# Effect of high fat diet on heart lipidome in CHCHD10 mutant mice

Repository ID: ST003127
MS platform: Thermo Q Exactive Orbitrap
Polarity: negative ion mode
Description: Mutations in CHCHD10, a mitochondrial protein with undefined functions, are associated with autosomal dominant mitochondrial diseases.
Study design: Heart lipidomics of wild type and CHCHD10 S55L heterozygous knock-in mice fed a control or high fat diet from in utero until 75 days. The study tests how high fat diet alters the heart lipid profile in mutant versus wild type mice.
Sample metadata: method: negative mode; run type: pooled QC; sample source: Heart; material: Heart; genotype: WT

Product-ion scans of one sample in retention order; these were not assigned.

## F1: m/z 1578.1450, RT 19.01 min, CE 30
|Mass|I|
|---:|---:|
|59.013|0.02|
|78.959|0.04|
|91.806|0.02|
|140.012|0.10|
|196.039|0.09|
|259.243|0.09|
|283.264|0.72|
|284.268|0.02|
|303.233|1.00|
|304.236|0.07|
|480.308|0.06|
|766.540|0.25|
|798.775|0.01|
|1107.937|0.01|

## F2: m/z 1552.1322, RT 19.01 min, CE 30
|Mass|I|
|---:|---:|
|91.807|0.23|
|91.812|0.05|
|140.012|0.07|
|219.223|0.06|
|259.243|0.05|
|283.264|0.82|
|303.233|1.00|
|303.298|0.05|
|397.800|0.05|
|660.316|0.06|
|766.538|0.31|
|970.531|0.07|
|1138.298|0.06|
|1211.194|0.06|

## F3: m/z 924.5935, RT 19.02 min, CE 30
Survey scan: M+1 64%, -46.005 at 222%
|Mass|I|
|---:|---:|
|112.986|1.00|
|134.027|0.06|
|142.116|0.06|
|283.264|0.25|
|329.249|0.12|
|357.885|0.06|
|381.768|0.06|
|516.175|0.07|
|592.131|0.06|

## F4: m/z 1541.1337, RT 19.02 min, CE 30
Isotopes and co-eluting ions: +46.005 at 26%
|Mass|I|
|---:|---:|
|91.807|0.74|
|222.602|0.21|
|243.402|0.19|
|283.264|0.96|
|284.269|0.22|
|303.233|1.00|
|304.233|0.26|
|687.351|0.21|
|760.386|0.20|
|995.648|0.25|
|1178.995|0.22|
|1205.696|0.22|
|1323.660|0.25|
|1337.351|0.21|

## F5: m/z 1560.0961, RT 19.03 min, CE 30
|Mass|I|
|---:|---:|
|91.807|0.15|
|140.012|0.12|
|196.038|0.10|
|259.243|0.10|
|283.265|1.00|
|284.268|0.10|
|303.233|0.81|
|304.235|0.05|
|327.233|0.10|
|329.248|0.47|
|480.307|0.09|
|766.538|0.31|
|767.538|0.03|
|792.555|0.22|

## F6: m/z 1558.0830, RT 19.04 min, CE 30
|Mass|I|
|---:|---:|
|91.807|0.38|
|140.012|0.06|
|196.037|0.09|
|218.726|0.06|
|259.244|0.06|
|283.266|1.00|
|303.233|0.87|
|304.239|0.07|
|327.233|0.36|
|480.309|0.08|
|766.535|0.35|
|790.535|0.36|
|1082.563|0.07|
|1201.372|0.07|

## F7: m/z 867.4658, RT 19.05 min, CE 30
|Mass|I|
|---:|---:|
|152.995|0.85|
|196.893|0.77|
|205.116|0.73|
|272.922|0.93|
|303.233|0.73|
|331.259|1.00|
|332.270|0.93|
|337.311|0.96|
|357.281|0.85|
|366.665|0.69|
|467.834|0.72|
|500.104|0.78|
|508.840|0.71|
|757.909|0.76|

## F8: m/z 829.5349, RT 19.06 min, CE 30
|Mass|I|
|---:|---:|
|78.959|0.07|
|168.042|0.05|
|197.207|0.05|
|216.103|0.04|
|279.233|1.00|
|281.250|0.07|
|283.264|0.77|
|303.232|0.79|
|304.237|0.05|
|551.308|0.05|
|766.532|0.23|
|769.627|0.06|
|770.565|0.23|
|810.315|0.05|

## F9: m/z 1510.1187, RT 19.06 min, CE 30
|Mass|I|
|---:|---:|
|91.807|0.22|
|140.012|0.06|
|196.039|0.07|
|259.244|0.10|
|279.233|0.47|
|281.246|0.07|
|283.264|0.70|
|303.233|1.00|
|307.263|0.10|
|349.542|0.06|
|742.536|0.07|
|766.537|0.21|
|971.140|0.07|
|1459.415|0.08|

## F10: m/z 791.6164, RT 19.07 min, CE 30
|Mass|I|
|---:|---:|
|59.013|0.08|
|78.959|0.23|
|140.012|0.18|
|168.043|0.12|
|196.038|0.11|
|281.249|0.04|
|283.266|1.00|
|284.270|0.38|
|327.233|0.37|
|328.237|0.29|
|329.249|0.41|
|480.311|0.06|
|481.318|0.06|
|731.598|0.13|

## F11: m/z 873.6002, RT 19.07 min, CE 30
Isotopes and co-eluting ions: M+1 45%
|Mass|I|
|---:|---:|
|61.988|1.00|
|63.984|0.05|
|72.915|0.04|
|78.959|0.07|
|168.043|0.21|
|334.867|0.06|
|722.425|0.06|
|722.709|0.06|

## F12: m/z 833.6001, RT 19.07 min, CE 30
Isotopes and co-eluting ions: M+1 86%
|Mass|I|
|---:|---:|
|140.011|0.10|
|168.044|0.07|
|196.038|0.07|
|259.244|0.07|
|279.232|0.31|
|280.236|0.57|
|281.241|0.31|
|282.244|0.07|
|283.264|0.99|
|284.267|0.22|
|303.233|1.00|
|614.759|0.07|
|766.544|0.50|
|773.573|0.24|

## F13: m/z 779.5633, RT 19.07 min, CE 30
|Mass|I|
|---:|---:|
|78.959|0.33|
|78.964|0.07|
|168.043|0.36|
|255.233|1.00|
|256.237|0.58|
|281.249|0.10|
|419.784|0.07|
|431.789|0.09|
|719.566|0.10|
|729.578|0.11|

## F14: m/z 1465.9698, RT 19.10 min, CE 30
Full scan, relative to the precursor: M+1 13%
|Mass|I|
|---:|---:|
|249.261|0.79|
|317.236|0.77|
|770.326|0.88|
|1152.094|0.83|
|1395.867|1.00|

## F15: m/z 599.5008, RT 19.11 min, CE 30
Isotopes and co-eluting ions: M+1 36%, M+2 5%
|Mass|I|
|---:|---:|
|61.988|1.00|

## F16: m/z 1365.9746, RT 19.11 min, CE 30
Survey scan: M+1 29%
|Mass|I|
|---:|---:|
|115.070|0.69|
|429.326|0.77|
|495.321|0.83|
|894.146|0.75|
|923.634|0.80|
|951.162|0.94|
|1077.902|1.00|

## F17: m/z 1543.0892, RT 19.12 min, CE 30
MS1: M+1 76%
|Mass|I|
|---:|---:|
|79.489|0.12|
|91.810|0.76|
|116.103|0.13|
|175.559|0.13|
|202.467|0.13|
|221.444|0.13|
|283.265|0.66|
|303.234|1.00|
|304.237|0.14|
|327.232|0.50|
|446.377|0.16|
|767.544|0.21|
|775.544|0.15|
|871.764|0.18|

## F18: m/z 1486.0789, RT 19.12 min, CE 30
|Mass|I|
|---:|---:|
|63.968|0.01|
|78.959|0.02|
|140.012|0.05|
|196.038|0.02|
|228.256|0.01|
|272.092|0.01|
|279.233|1.00|
|280.237|0.02|
|283.264|0.38|
|480.307|0.02|
|742.542|0.17|
|1282.692|0.02|

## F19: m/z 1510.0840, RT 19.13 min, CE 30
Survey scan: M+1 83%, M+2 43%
|Mass|I|
|---:|---:|
|91.808|0.19|
|140.012|0.05|
|196.037|0.05|
|279.233|1.00|
|280.236|0.04|
|283.264|0.79|
|284.270|0.03|
|303.233|0.69|
|361.427|0.03|
|480.310|0.04|
|742.538|0.18|
|766.537|0.23|
|790.382|0.03|
|1001.916|0.03|

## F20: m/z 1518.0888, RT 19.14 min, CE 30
|Mass|I|
|---:|---:|
|78.959|0.07|
|91.809|0.06|
|140.012|0.05|
|196.038|0.11|
|229.197|0.03|
|279.233|1.00|
|280.237|0.03|
|283.243|0.06|
|283.267|0.43|
|327.233|0.33|
|446.304|0.03|
|464.314|0.19|
|742.538|0.13|
|774.547|0.21|

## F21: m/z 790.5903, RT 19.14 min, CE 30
|Mass|I|
|---:|---:|
|59.013|0.06|
|78.959|0.32|
|140.011|0.12|
|168.043|0.21|
|196.038|0.11|
|229.196|0.06|
|255.233|0.37|
|281.249|0.09|
|282.253|0.05|
|283.266|1.00|
|327.233|0.53|
|480.309|0.15|
|729.585|0.07|
|730.589|0.36|

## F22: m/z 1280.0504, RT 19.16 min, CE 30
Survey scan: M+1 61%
|Mass|I|
|---:|---:|
|71.977|0.02|
|201.875|0.02|
|216.112|0.02|
|279.233|1.00|
|279.264|0.03|
|280.236|0.04|
|283.264|0.41|
|575.317|0.02|
|710.967|0.03|
|742.543|0.20|
|784.701|0.02|
|825.856|0.03|
|843.390|0.03|
|888.996|0.02|

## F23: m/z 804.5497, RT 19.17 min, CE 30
|Mass|I|
|---:|---:|
|78.959|0.05|
|140.012|0.03|
|168.043|0.04|
|196.038|0.05|
|255.233|0.43|
|281.225|0.02|
|281.248|1.00|
|283.242|0.10|
|297.280|0.39|
|327.232|0.22|
|480.304|0.01|
|494.324|0.05|
|744.555|0.25|
|804.558|0.09|

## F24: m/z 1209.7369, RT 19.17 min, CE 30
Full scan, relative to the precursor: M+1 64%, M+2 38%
|Mass|I|
|---:|---:|
|52.048|0.05|
|75.066|0.05|
|78.959|0.38|
|96.944|0.06|
|136.130|0.06|
|152.996|1.00|
|279.233|0.61|
|318.127|0.06|
|534.226|0.06|
|681.491|0.06|
|755.499|0.06|

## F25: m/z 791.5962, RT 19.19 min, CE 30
|Mass|I|
|---:|---:|
|78.959|0.20|
|140.012|0.15|
|168.043|0.09|
|196.038|0.13|
|255.233|1.00|
|256.236|0.53|
|281.249|0.11|
|283.266|0.92|
|284.270|0.47|
|327.233|0.42|
|328.236|0.32|
|329.249|0.14|
|480.307|0.07|
|731.582|0.41|

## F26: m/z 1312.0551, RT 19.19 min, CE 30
|Mass|I|
|---:|---:|
|78.959|0.08|
|118.125|0.06|
|140.012|0.10|
|196.038|0.12|
|230.290|0.05|
|283.244|0.54|
|327.233|0.99|
|341.391|0.06|
|446.304|0.07|
|464.313|0.49|
|546.324|0.07|
|774.546|1.00|
|776.713|0.06|
|943.978|0.07|

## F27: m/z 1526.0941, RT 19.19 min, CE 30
|Mass|I|
|---:|---:|
|91.808|0.19|
|140.012|0.06|
|283.243|0.19|
|327.232|0.36|
|331.264|1.00|
|418.269|0.06|
|436.281|0.06|
|464.312|0.08|
|493.816|0.05|
|559.888|0.05|
|750.541|0.25|
|774.542|0.36|
|989.924|0.06|
|1212.596|0.05|

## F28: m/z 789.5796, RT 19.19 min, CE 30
|Mass|I|
|---:|---:|
|78.959|0.70|
|140.012|0.03|
|152.996|0.09|
|168.043|0.78|
|255.233|0.35|
|281.248|0.49|
|282.252|0.29|
|283.266|0.50|
|284.268|0.08|
|295.264|0.10|
|327.233|0.23|
|702.516|0.03|
|729.590|1.00|
|730.573|0.07|

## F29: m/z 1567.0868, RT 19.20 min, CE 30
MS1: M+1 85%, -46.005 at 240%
|Mass|I|
|---:|---:|
|91.809|1.00|
|240.249|0.24|
|279.232|0.35|
|283.265|0.86|
|327.233|0.94|
|337.087|0.28|
|352.224|0.24|
|464.311|0.43|
|659.308|0.25|
|774.535|0.29|
|790.524|0.32|
|791.533|0.27|
|1131.818|0.25|
|1288.237|0.38|

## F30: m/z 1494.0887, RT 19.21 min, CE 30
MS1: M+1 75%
|Mass|I|
|---:|---:|
|85.898|0.05|
|91.082|0.05|
|140.012|0.10|
|249.276|0.06|
|279.233|1.00|
|283.265|0.31|
|327.233|0.11|
|331.265|0.80|
|742.538|0.14|
|750.542|0.32|
|777.704|0.07|
|1098.546|0.09|
|1132.756|0.07|
|1217.333|0.07|

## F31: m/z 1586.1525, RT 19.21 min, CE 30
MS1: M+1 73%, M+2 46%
|Mass|I|
|---:|---:|
|59.677|0.48|
|91.810|0.66|
|150.371|0.59|
|158.336|0.50|
|247.139|0.49|
|283.243|0.82|
|327.233|1.00|
|328.236|0.60|
|464.311|0.66|
|774.545|0.75|
|792.348|0.60|
|1084.696|0.57|
|1376.524|0.82|
|1555.542|0.65|

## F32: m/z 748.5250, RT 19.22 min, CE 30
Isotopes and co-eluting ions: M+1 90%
|Mass|I|
|---:|---:|
|78.959|0.14|
|132.930|0.06|
|140.012|0.07|
|196.038|0.08|
|196.962|0.06|
|285.260|0.11|
|303.233|0.10|
|329.249|1.00|
|436.283|0.38|
|464.398|0.07|
|499.782|0.07|
|568.494|0.07|
|697.370|0.06|
|748.523|0.32|

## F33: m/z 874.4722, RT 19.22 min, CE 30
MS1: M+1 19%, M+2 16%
|Mass|I|
|---:|---:|
|61.988|0.09|
|78.959|1.00|
|88.036|0.10|
|96.960|0.11|
|113.139|0.12|
|168.043|0.46|
|179.892|0.18|
|196.895|0.22|
|267.268|0.19|
|403.264|0.12|
|483.106|0.14|
|530.236|0.26|
|814.648|0.20|

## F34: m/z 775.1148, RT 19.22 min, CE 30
|Mass|I|
|---:|---:|
|59.013|0.08|
|78.959|0.22|
|122.002|0.02|
|140.012|0.13|
|196.038|0.19|
|229.196|0.09|
|267.270|0.12|
|283.243|0.43|
|284.245|0.12|
|327.233|1.00|
|328.236|0.23|
|446.305|0.14|
|464.315|0.36|
|465.320|0.11|

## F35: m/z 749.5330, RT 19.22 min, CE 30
|Mass|I|
|---:|---:|
|78.959|0.06|
|140.012|0.06|
|196.039|0.04|
|239.237|0.02|
|283.264|0.02|
|285.259|0.02|
|287.275|0.02|
|329.249|0.05|
|330.253|0.04|
|331.264|1.00|
|331.306|0.02|
|418.271|0.07|
|436.283|0.15|
|749.536|0.01|

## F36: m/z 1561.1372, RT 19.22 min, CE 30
|Mass|I|
|---:|---:|
|78.005|0.22|
|95.510|0.20|
|108.488|0.22|
|110.701|0.21|
|121.440|0.20|
|154.086|0.24|
|195.163|0.24|
|327.234|1.00|
|609.943|0.23|
|774.533|0.43|
|775.539|0.34|
|1002.490|0.28|
|1128.067|0.25|
|1204.476|0.26|

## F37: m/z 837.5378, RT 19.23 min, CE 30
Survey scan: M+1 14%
|Mass|I|
|---:|---:|
|66.042|0.09|
|66.045|0.09|
|78.959|0.11|
|97.018|0.11|
|267.269|0.16|
|283.243|0.64|
|327.234|1.00|
|353.330|0.12|
|407.007|0.12|
|464.316|0.52|
|567.445|0.13|
|692.355|0.13|
|774.548|0.82|

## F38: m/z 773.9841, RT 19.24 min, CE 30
|Mass|I|
|---:|---:|
|59.013|0.04|
|78.959|0.13|
|140.012|0.11|
|177.166|0.03|
|196.038|0.11|
|229.196|0.08|
|267.269|0.04|
|283.243|0.56|
|295.306|0.02|
|327.233|1.00|
|446.304|0.16|
|464.316|0.45|
|645.369|0.02|
|738.686|0.03|

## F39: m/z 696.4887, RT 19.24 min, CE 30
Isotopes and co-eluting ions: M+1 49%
|Mass|I|
|---:|---:|
|66.983|0.02|
|78.880|0.02|
|80.110|0.03|
|90.878|0.03|
|115.921|1.00|
|158.947|0.02|
|158.976|0.39|
|206.192|0.03|
|551.924|0.04|

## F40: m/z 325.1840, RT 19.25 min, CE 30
|Mass|I|
|---:|---:|
|67.945|0.01|
|183.013|0.06|
|325.184|1.00|

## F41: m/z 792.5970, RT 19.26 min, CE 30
|Mass|I|
|---:|---:|
|78.959|0.14|
|140.012|0.15|
|196.038|0.12|
|255.233|0.38|
|256.236|0.28|
|281.248|0.15|
|282.252|0.11|
|283.264|1.00|
|284.269|0.27|
|285.262|0.12|
|327.234|0.10|
|328.237|0.14|
|329.248|0.96|
|732.580|0.18|

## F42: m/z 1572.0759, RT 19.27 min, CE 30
|Mass|I|
|---:|---:|
|67.561|0.23|
|70.730|0.23|
|72.533|0.21|
|78.959|0.30|
|91.808|1.00|
|98.548|0.25|
|148.749|0.27|
|171.179|0.28|
|283.242|0.41|
|637.233|0.29|
|774.547|0.36|
|790.107|0.30|
|869.281|0.36|
|1547.440|0.35|

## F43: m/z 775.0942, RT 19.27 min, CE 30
|Mass|I|
|---:|---:|
|59.013|0.11|
|78.959|0.27|
|140.011|0.16|
|196.037|0.18|
|229.196|0.12|
|267.269|0.12|
|283.243|0.44|
|284.246|0.04|
|327.233|1.00|
|328.237|0.15|
|406.844|0.03|
|446.305|0.14|
|464.314|0.41|
|465.318|0.09|

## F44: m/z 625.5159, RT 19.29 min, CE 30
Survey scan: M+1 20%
|Mass|I|
|---:|---:|
|61.988|1.00|

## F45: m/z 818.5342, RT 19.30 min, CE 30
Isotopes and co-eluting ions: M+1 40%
|Mass|I|
|---:|---:|
|78.959|0.12|
|168.042|0.16|
|267.233|0.18|
|269.249|0.08|
|281.249|0.66|
|282.253|0.08|
|283.264|0.47|
|295.265|0.28|
|329.250|0.10|
|331.264|1.00|
|355.264|0.29|
|436.283|0.11|
|750.541|0.20|
|758.571|0.21|

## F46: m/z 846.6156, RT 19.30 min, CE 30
|Mass|I|
|---:|---:|
|74.990|0.15|
|78.959|0.21|
|279.233|0.96|
|280.237|1.00|
|281.241|0.29|
|294.250|0.25|
|297.281|0.30|
|298.283|0.32|
|305.246|0.20|
|323.276|0.20|
|786.584|0.70|

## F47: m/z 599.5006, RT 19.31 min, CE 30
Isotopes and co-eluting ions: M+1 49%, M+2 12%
|Mass|I|
|---:|---:|
|61.988|1.00|

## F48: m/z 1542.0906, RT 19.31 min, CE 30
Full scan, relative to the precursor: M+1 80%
|Mass|I|
|---:|---:|
|78.959|0.10|
|91.809|0.31|
|140.012|0.25|
|196.039|0.11|
|283.238|0.14|
|283.267|0.72|
|303.233|1.00|
|327.235|0.52|
|426.667|0.09|
|464.311|0.34|
|555.765|0.09|
|654.154|0.09|
|766.530|0.36|
|774.538|0.37|

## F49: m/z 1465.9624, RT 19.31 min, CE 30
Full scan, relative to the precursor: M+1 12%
|Mass|I|
|---:|---:|
|112.941|0.68|
|153.084|0.64|
|162.795|0.77|
|276.049|0.74|
|937.108|1.00|
|1158.410|0.94|

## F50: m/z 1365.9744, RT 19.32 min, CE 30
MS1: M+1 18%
|Mass|I|
|---:|---:|
|164.988|0.81|
|271.712|0.81|
|279.066|0.79|
|418.354|0.91|
|616.073|0.92|
|955.384|1.00|

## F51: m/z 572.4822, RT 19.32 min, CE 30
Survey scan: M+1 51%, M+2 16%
|Mass|I|
|---:|---:|
|72.990|0.95|
|72.994|0.93|
|85.085|0.82|
|90.053|1.00|

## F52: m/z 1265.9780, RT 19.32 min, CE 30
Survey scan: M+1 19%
|Mass|I|
|---:|---:|
|183.140|0.80|
|208.064|0.75|
|210.223|0.80|
|226.960|0.74|
|275.990|0.87|
|445.803|0.79|
|606.771|1.00|
|664.797|0.83|
|1037.002|0.97|
|1144.676|0.85|

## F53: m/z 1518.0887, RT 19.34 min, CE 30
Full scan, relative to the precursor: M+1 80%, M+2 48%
|Mass|I|
|---:|---:|
|91.809|0.34|
|133.053|0.08|
|139.993|0.09|
|190.310|0.09|
|207.092|0.11|
|239.597|0.10|
|279.233|1.00|
|283.265|0.43|
|303.235|0.11|
|327.233|0.37|
|774.536|0.15|
|893.910|0.11|
|1233.141|0.11|
|1399.055|0.11|

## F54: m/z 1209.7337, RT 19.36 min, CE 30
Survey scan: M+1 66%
|Mass|I|
|---:|---:|
|57.970|0.02|
|66.033|0.03|
|78.073|0.03|
|78.959|0.35|
|96.970|0.05|
|152.996|1.00|
|257.781|0.03|
|279.233|0.54|
|303.231|0.06|
|305.103|0.03|
|433.238|0.13|
|505.261|0.03|
|719.461|0.04|
|863.341|0.03|

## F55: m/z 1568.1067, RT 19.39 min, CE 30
|Mass|I|
|---:|---:|
|78.959|0.14|
|91.807|0.24|
|140.012|0.30|
|283.267|0.72|
|285.257|0.15|
|327.234|0.56|
|328.238|0.15|
|329.249|1.00|
|330.252|0.31|
|464.314|0.27|
|774.541|0.30|
|775.542|0.33|
|792.550|0.36|
|793.554|0.25|

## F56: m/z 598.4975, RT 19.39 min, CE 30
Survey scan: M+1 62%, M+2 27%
|Mass|I|
|---:|---:|
|61.009|0.62|
|61.988|0.76|
|84.019|0.66|
|92.100|0.68|
|236.047|0.74|
|249.141|0.72|
|429.014|1.00|
|493.034|0.86|
|554.362|0.94|

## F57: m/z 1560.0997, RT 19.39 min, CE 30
|Mass|I|
|---:|---:|
|91.805|0.14|
|91.810|0.11|
|140.012|0.15|
|207.249|0.10|
|283.265|1.00|
|284.269|0.12|
|303.234|0.57|
|329.248|0.61|
|331.436|0.13|
|534.567|0.11|
|628.591|0.12|
|647.071|0.11|
|713.375|0.11|
|721.590|0.11|

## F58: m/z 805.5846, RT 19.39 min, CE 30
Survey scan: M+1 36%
|Mass|I|
|---:|---:|
|60.025|0.04|
|93.111|0.04|
|255.233|0.52|
|256.236|0.22|
|279.231|0.09|
|281.249|1.00|
|282.252|0.72|
|297.280|0.20|
|298.285|0.08|
|302.928|0.06|
|454.840|0.06|
|745.556|0.36|

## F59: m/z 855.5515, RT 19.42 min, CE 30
|Mass|I|
|---:|---:|
|78.959|0.05|
|196.038|0.04|
|224.069|0.05|
|283.264|1.00|
|284.268|0.17|
|285.260|0.05|
|303.233|0.54|
|304.236|0.31|
|305.248|0.47|
|329.249|0.35|
|480.308|0.04|
|792.556|0.11|
|795.577|0.26|
|796.578|0.11|

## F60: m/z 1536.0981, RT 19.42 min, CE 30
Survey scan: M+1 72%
|Mass|I|
|---:|---:|
|83.588|0.16|
|91.805|0.30|
|91.811|0.57|
|149.900|0.18|
|153.507|0.16|
|180.455|0.16|
|279.233|0.84|
|283.265|1.00|
|329.248|0.60|
|792.557|0.27|
|961.076|0.19|
|1077.223|0.20|
|1182.383|0.19|
|1292.917|0.18|

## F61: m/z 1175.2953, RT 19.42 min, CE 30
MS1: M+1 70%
|Mass|I|
|---:|---:|
|91.022|0.56|
|91.112|0.15|
|98.049|0.12|
|149.010|0.29|
|165.041|0.73|
|223.029|1.00|
|224.029|0.26|
|242.282|0.14|
|391.354|0.16|

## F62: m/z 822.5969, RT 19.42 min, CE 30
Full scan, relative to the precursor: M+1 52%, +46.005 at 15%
|Mass|I|
|---:|---:|
|56.976|0.20|
|62.056|0.19|
|78.934|0.23|
|80.942|0.20|
|112.049|0.22|
|140.932|0.25|
|252.019|0.25|
|283.267|0.40|
|331.264|1.00|
|334.361|0.28|
|547.016|0.26|
|622.000|0.31|

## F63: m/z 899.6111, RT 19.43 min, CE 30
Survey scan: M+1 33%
|Mass|I|
|---:|---:|
|61.988|1.00|
|112.986|0.10|
|119.098|0.11|
|263.118|0.11|
|323.868|0.10|
|411.798|0.11|

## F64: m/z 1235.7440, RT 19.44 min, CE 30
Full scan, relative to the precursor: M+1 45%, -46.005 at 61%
|Mass|I|
|---:|---:|
|78.959|0.25|
|152.996|1.00|
|190.828|0.09|
|279.233|0.50|
|719.856|0.12|
|1120.894|0.14|
|1158.528|0.13|

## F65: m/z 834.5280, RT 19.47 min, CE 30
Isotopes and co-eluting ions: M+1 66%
|Mass|I|
|---:|---:|
|93.045|0.07|
|152.996|0.12|
|156.882|0.08|
|196.037|0.10|
|260.209|0.09|
|281.246|0.11|
|283.265|1.00|
|303.233|1.00|
|352.722|0.09|
|401.915|0.10|
|410.375|0.10|
|766.538|0.12|
|774.586|0.13|

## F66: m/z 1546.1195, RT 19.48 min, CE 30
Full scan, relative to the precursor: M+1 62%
|Mass|I|
|---:|---:|
|90.223|0.12|
|91.808|1.00|
|108.058|0.14|
|131.628|0.13|
|137.258|0.14|
|215.879|0.14|
|283.265|0.57|
|303.233|0.17|
|305.249|0.23|
|329.249|0.33|
|387.097|0.18|
|420.532|0.20|
|574.835|0.15|
|1203.799|0.18|

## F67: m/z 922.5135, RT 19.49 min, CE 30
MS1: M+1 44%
|Mass|I|
|---:|---:|
|50.036|0.56|
|102.073|0.61|
|217.936|0.59|
|240.874|0.61|
|305.897|0.68|
|414.052|0.69|
|564.251|0.74|
|800.007|0.70|
|922.511|1.00|

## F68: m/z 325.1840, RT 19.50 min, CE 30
|Mass|I|
|---:|---:|
|59.511|0.01|
|84.850|0.01|
|183.012|0.07|
|325.184|1.00|

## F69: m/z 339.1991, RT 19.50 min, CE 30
|Mass|I|
|---:|---:|
|79.962|0.02|
|94.026|0.02|
|129.166|0.01|
|180.103|0.01|
|183.012|0.03|
|262.858|0.02|
|339.200|1.00|

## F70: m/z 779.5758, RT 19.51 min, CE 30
|Mass|I|
|---:|---:|
|78.959|0.26|
|140.012|0.13|
|255.233|0.30|
|256.236|0.09|
|297.280|0.29|
|303.234|0.44|
|327.231|0.07|
|328.237|0.07|
|329.241|0.06|
|330.250|0.07|
|331.264|1.00|
|332.268|0.77|
|464.310|0.21|
|779.575|0.42|

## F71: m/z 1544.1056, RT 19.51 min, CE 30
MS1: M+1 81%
|Mass|I|
|---:|---:|
|91.807|0.36|
|125.914|0.09|
|140.012|0.12|
|203.088|0.09|
|259.242|0.11|
|283.265|0.97|
|303.232|1.00|
|322.470|0.09|
|329.248|0.52|
|464.313|0.13|
|620.692|0.11|
|750.538|0.16|
|792.552|0.15|
|1004.602|0.11|

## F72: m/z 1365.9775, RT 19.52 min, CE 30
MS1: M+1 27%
|Mass|I|
|---:|---:|
|387.234|0.71|
|520.354|0.85|
|541.919|0.79|
|554.491|0.84|
|775.499|0.83|
|1049.091|0.87|
|1107.391|0.95|
|1303.312|1.00|

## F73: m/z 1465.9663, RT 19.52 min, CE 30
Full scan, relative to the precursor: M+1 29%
|Mass|I|
|---:|---:|
|97.916|0.61|
|113.996|0.69|
|351.433|0.90|
|404.898|1.00|
|807.835|0.83|

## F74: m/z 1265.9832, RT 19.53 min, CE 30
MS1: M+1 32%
|Mass|I|
|---:|---:|
|73.933|0.69|
|157.878|0.71|
|175.028|0.73|
|177.091|0.71|
|225.965|0.76|
|232.793|0.71|
|245.918|0.78|
|256.881|0.77|
|281.041|0.74|
|342.722|0.79|
|1055.707|1.00|

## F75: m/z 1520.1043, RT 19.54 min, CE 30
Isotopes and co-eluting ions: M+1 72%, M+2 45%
|Mass|I|
|---:|---:|
|56.521|0.10|
|74.668|0.12|
|78.959|0.17|
|88.744|0.11|
|91.808|1.00|
|95.136|0.13|
|106.540|0.12|
|106.581|0.14|
|283.265|0.15|
|303.233|0.67|
|305.248|0.73|
|309.594|0.15|

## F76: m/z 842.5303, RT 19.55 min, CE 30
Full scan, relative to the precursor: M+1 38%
|Mass|I|
|---:|---:|
|58.950|0.38|
|78.959|0.45|
|189.122|0.41|
|192.191|0.45|
|291.274|0.51|
|307.265|0.61|
|327.233|0.79|
|497.047|0.47|
|774.534|1.00|

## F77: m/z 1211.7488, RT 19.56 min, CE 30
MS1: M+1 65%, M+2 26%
|Mass|I|
|---:|---:|
|50.897|0.02|
|78.959|0.21|
|96.969|0.02|
|136.998|0.02|
|152.996|1.00|
|171.006|0.03|
|279.233|0.55|
|280.235|0.03|
|298.894|0.02|
|305.248|0.15|
|415.227|0.02|
|433.236|0.04|
|567.473|0.03|
|721.480|0.03|

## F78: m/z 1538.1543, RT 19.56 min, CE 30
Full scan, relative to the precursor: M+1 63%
|Mass|I|
|---:|---:|
|78.959|0.03|
|91.806|0.17|
|150.200|0.03|
|196.037|0.04|
|259.243|0.11|
|303.233|1.00|
|304.234|0.04|
|329.248|0.05|
|446.305|0.12|
|464.314|0.18|
|750.542|0.30|
|751.537|0.04|
|1437.183|0.04|
|1520.349|0.03|

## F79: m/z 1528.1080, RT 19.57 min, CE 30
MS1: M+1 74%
|Mass|I|
|---:|---:|
|91.805|0.19|
|140.012|0.08|
|164.528|0.08|
|303.233|1.00|
|329.214|0.08|
|329.247|0.61|
|446.300|0.11|
|464.314|0.12|
|750.545|0.16|
|776.554|0.29|
|1029.951|0.08|
|1097.924|0.11|
|1153.078|0.11|
|1382.318|0.09|

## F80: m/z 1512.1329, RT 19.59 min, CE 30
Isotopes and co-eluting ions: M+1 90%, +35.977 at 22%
|Mass|I|
|---:|---:|
|75.714|0.04|
|91.805|0.08|
|91.811|0.07|
|124.586|0.04|
|140.012|0.05|
|150.000|0.04|
|187.587|0.04|
|259.243|0.09|
|303.233|1.00|
|304.239|0.04|
|386.455|0.04|
|464.314|0.09|
|750.546|0.31|
|1067.733|0.04|

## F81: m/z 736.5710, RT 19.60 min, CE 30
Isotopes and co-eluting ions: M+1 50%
|Mass|I|
|---:|---:|
|79.957|0.06|
|93.973|0.10|
|122.999|0.05|
|124.007|0.45|
|736.573|1.00|

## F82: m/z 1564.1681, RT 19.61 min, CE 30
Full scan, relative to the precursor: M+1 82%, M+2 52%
|Mass|I|
|---:|---:|
|78.959|0.09|
|91.808|0.11|
|140.012|0.07|
|243.144|0.04|
|285.259|0.05|
|329.248|1.00|
|330.249|0.06|
|353.648|0.04|
|446.303|0.06|
|449.637|0.04|
|455.299|0.05|
|464.314|0.16|
|611.199|0.04|
|776.557|0.43|

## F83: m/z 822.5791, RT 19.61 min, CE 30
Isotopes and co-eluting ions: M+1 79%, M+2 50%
|Mass|I|
|---:|---:|
|61.988|0.01|
|78.959|0.02|
|168.043|0.05|
|243.965|0.01|
|281.249|1.00|
|281.280|0.03|
|283.264|0.38|
|309.280|0.02|
|669.108|0.01|
|772.586|0.17|
|810.524|0.01|

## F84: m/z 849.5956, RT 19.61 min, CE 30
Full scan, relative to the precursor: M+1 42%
|Mass|I|
|---:|---:|
|57.071|0.02|
|61.988|1.00|
|78.959|0.02|
|194.827|0.02|
|281.248|0.03|
|283.264|0.02|
|702.704|0.02|
|756.210|0.02|

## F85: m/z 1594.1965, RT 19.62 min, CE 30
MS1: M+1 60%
|Mass|I|
|---:|---:|
|63.544|0.06|
|67.574|0.05|
|91.809|0.20|
|168.043|0.06|
|170.514|0.07|
|234.583|0.06|
|255.233|0.94|
|256.662|0.07|
|281.249|1.00|
|283.265|0.80|
|340.717|0.06|
|573.148|0.06|
|746.565|0.33|
|772.578|0.25|

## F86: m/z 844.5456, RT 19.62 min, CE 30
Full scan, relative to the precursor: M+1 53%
|Mass|I|
|---:|---:|
|78.959|0.05|
|98.863|0.05|
|140.012|0.06|
|256.297|0.06|
|279.233|0.09|
|285.259|0.11|
|300.893|0.05|
|329.248|1.00|
|336.316|0.05|
|387.464|0.05|
|464.312|0.20|
|776.551|0.31|

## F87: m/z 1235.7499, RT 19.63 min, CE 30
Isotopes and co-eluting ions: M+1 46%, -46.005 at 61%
|Mass|I|
|---:|---:|
|78.959|0.24|
|96.969|0.04|
|105.098|0.05|
|129.064|0.05|
|152.996|1.00|
|279.234|0.44|
|281.250|0.06|
|291.861|0.06|
|595.296|0.05|

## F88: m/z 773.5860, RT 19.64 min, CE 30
|Mass|I|
|---:|---:|
|78.959|0.08|
|140.011|0.08|
|233.859|0.04|
|281.248|1.00|
|282.252|0.61|
|283.243|0.30|
|283.265|0.33|
|284.268|0.24|
|287.749|0.04|
|327.233|0.74|
|446.301|0.07|
|464.316|0.30|
|486.968|0.04|
|773.586|0.17|

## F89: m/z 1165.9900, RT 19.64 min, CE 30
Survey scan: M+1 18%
|Mass|I|
|---:|---:|
|112.978|0.83|
|119.904|0.70|
|180.789|0.77|
|185.784|0.89|
|253.169|0.80|
|288.215|0.93|
|692.264|1.00|
|965.409|0.98|

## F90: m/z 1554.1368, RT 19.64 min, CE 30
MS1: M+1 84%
|Mass|I|
|---:|---:|
|91.808|0.84|
|283.264|0.72|
|285.259|0.11|
|303.233|0.74|
|316.472|0.12|
|329.250|1.00|
|429.600|0.11|
|530.690|0.11|
|559.789|0.11|
|687.458|0.14|
|766.532|0.20|
|776.559|0.37|
|1043.906|0.11|
|1279.542|0.16|

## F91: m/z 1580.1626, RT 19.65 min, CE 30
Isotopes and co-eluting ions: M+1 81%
|Mass|I|
|---:|---:|
|66.254|0.14|
|74.507|0.14|
|89.602|0.17|
|91.806|0.53|
|93.698|0.16|
|105.967|0.15|
|136.333|0.14|
|200.949|0.18|
|283.265|0.87|
|311.041|0.18|
|329.249|1.00|
|721.992|0.19|
|792.546|0.25|
|823.445|0.20|
